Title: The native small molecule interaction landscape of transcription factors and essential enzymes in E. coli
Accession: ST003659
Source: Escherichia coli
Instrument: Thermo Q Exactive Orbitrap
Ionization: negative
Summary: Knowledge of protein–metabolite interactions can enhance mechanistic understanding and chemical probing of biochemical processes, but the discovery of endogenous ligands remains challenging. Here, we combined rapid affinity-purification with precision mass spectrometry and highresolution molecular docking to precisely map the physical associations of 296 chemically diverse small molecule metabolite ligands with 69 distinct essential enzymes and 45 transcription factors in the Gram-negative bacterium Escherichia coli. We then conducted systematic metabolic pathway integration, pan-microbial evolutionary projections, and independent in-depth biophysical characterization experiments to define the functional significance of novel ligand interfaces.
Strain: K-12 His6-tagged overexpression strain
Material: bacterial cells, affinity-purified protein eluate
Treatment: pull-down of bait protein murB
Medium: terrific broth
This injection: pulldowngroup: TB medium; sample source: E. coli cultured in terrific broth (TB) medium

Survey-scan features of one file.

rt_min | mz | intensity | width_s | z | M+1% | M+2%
0.95 | 182.081 | 1.2e5 | 5 | - | - | -
0.95 | 295.139 | 1.2e5 | 9 | - | - | -
0.95 | 229.071 | 1.2e5 | 4 | - | - | -
0.95 | 245.103 | 1.1e5 | 5 | - | - | -
0.95 | 169.050 | 1.1e5 | 6 | - | - | -
0.95 | 213.076 | 1.0e5 | 6 | - | - | -
0.95 | 243.087 | 9.8e4 | 5 | - | - | -
0.95 | 259.082 | 9.5e4 | 5 | - | - | -
0.95 | 323.134 | 8.8e4 | 5 | - | - | -
0.95 | 166.050 | 8.8e4 | 5 | - | - | -
0.95 | 289.129 | 8.6e4 | 6 | - | - | -
0.95 | 181.013 | 8.4e4 | 6 | - | - | -
0.95 | 139.002 | 7.8e4 | 5 | - | - | -
0.95 | 153.018 | 7.1e4 | 6 | - | - | -
0.95 | 261.098 | 7.0e4 | 5 | - | - | -
0.97 | 134.046 | 1.2e5 | 10 | - | - | -
0.97 | 248.973 | 1.1e5 | 9 | - | - | -
0.97 | 159.102 | 9.6e4 | 7 | - | - | -
0.97 | 273.134 | 9.3e4 | 8 | - | - | -
0.97 | 257.139 | 8.2e4 | 7 | - | - | -
1.01 | 243.160 | 1.1e5 | 6 | - | - | -
1.01 | 111.007 | 8.4e4 | 11 | - | - | -
1.05 | 221.102 | 1.3e5 | 14 | - | - | -
1.07 | 400.940 | 1.3e5 | 5 | - | - | -
1.09 | 1182.608 | 1.3e5 | 8 | - | - | -
1.11 | 747.253 | 1.2e5 | 14 | - | - | -
1.13 | 196.966 | 1.3e5 | 10 | - | - | -
1.15 | 134.972 | 1.3e5 | 19 | - | - | -
1.17 | 438.860 | 1.3e5 | 20 | - | - | -
1.17 | 672.775 | 1.2e5 | 7 | - | - | -
1.17 | 922.674 | 1.1e5 | 8 | - | - | -
1.19 | 399.883 | 1.3e5 | 9 | - | - | -
1.19 | 695.259 | 1.3e5 | 6 | - | - | -
1.19 | 248.913 | 1.2e5 | 11 | - | - | -
1.19 | 556.308 | 1.0e5 | 7 | - | - | -
1.21 | 354.859 | 1.2e5 | 8 | - | - | -
1.21 | 418.855 | 1.1e5 | 13 | - | - | -
1.21 | 125.899 | 1.1e5 | 11 | - | - | -
1.21 | 221.102 | 9.9e4 | 33 | - | - | -
1.23 | 373.884 | 8.2e4 | 13 | - | - | -
1.23 | 152.977 | 7.1e4 | 13 | - | - | -
1.24 | 253.927 | 1.1e5 | 11 | - | - | -
1.24 | 378.885 | 1.1e5 | 5 | - | - | -
1.26 | 137.891 | 9.3e4 | 13 | - | - | -
1.26 | 161.117 | 7.4e4 | 19 | - | - | -
1.26 | 123.969 | 5.8e4 | 12 | - | - | -
1.30 | 190.943 | 5.2e4 | 12 | - | - | -
1.32 | 131.070 | 8.0e4 | 363 | - | - | -
1.34 | 267.123 | 4.4e4 | 34 | - | - | -
1.34 | 123.007 | 3.4e4 | 359 | - | - | -
1.36 | 284.867 | 9.0e4 | 36 | - | - | -
1.38 | 125.898 | 9.3e4 | 10 | - | - | -
1.38 | 456.803 | 4.4e4 | 9 | - | - | -
1.38 | 225.007 | 3.3e4 | 31 | - | - | -
1.42 | 133.049 | 8.9e4 | 43 | - | - | -
1.42 | 390.831 | 6.8e4 | 21 | - | - | -
1.42 | 189.039 | 3.4e4 | 25 | - | - | -
1.44 | 244.874 | 8.3e4 | 44 | - | - | -
1.46 | 146.081 | 3.5e4 | 337 | - | - | -
1.46 | 113.034 | 3.2e4 | 326 | - | - | -
1.48 | 147.029 | 7.0e4 | 29 | - | - | -
1.48 | 219.087 | 4.7e4 | 23 | - | - | -
1.48 | 203.055 | 3.7e4 | 24 | - | - | -
1.48 | 247.082 | 3.3e4 | 17 | - | - | -
1.48 | 273.098 | 2.4e4 | 14 | - | - | -
1.51 | 214.108 | 1.2e5 | 21 | - | - | -
1.51 | 125.899 | 8.5e4 | 15 | - | - | -
1.51 | 156.920 | 5.1e4 | 71 | - | - | -
1.51 | 257.103 | 4.0e4 | 25 | - | - | -
1.51 | 217.071 | 4.0e4 | 27 | - | - | -
1.51 | 275.113 | 2.8e4 | 14 | - | - | -
1.51 | 118.941 | 2.4e4 | 43 | - | - | -
1.53 | 178.902 | 1.3e5 | 47 | - | - | -
1.53 | 215.092 | 1.2e5 | 32 | - | - | -
1.53 | 119.034 | 5.0e4 | 252 | - | - | -
1.53 | 245.102 | 4.8e4 | 20 | - | - | -
1.53 | 235.118 | 2.3e4 | 17 | - | - | -
1.53 | 158.934 | 2.2e4 | 14 | - | - | -
1.53 | 259.082 | 2.0e4 | 5 | - | - | -
1.55 | 259.118 | 4.3e4 | 25 | - | - | -
1.55 | 261.134 | 3.7e4 | 13 | - | - | -
1.55 | 243.087 | 3.0e4 | 21 | - | - | -
1.55 | 229.071 | 2.9e4 | 11 | - | - | -
1.55 | 325.293 | 2.5e4 | 95 | - | - | -
1.55 | 214.832 | 2.2e4 | 8 | - | - | -
1.55 | 228.087 | 1.9e4 | 5 | - | - | -
1.55 | 165.091 | 1.9e4 | 9 | - | - | -
1.57 | 277.129 | 9.1e4 | 17 | - | - | -
1.57 | 723.736 | 2.3e4 | 11 | - | - | -
1.57 | 659.764 | 2.3e4 | 15 | - | - | -
1.57 | 118.028 | 2.3e4 | 174 | - | - | -
1.57 | 239.059 | 2.0e4 | 8 | - | - | -
1.59 | 170.081 | 1.1e5 | 21 | - | - | -
1.59 | 198.040 | 5.2e4 | 20 | - | - | -
1.59 | 289.129 | 4.6e4 | 24 | - | - | -
1.59 | 126.091 | 4.0e4 | 20 | - | - | -
1.59 | 111.007 | 3.5e4 | 355 | - | - | -
1.59 | 168.029 | 2.7e4 | 19 | - | - | -
1.61 | 152.034 | 4.2e4 | 31 | - | - | -
1.61 | 209.081 | 1.6e4 | 5 | - | - | -
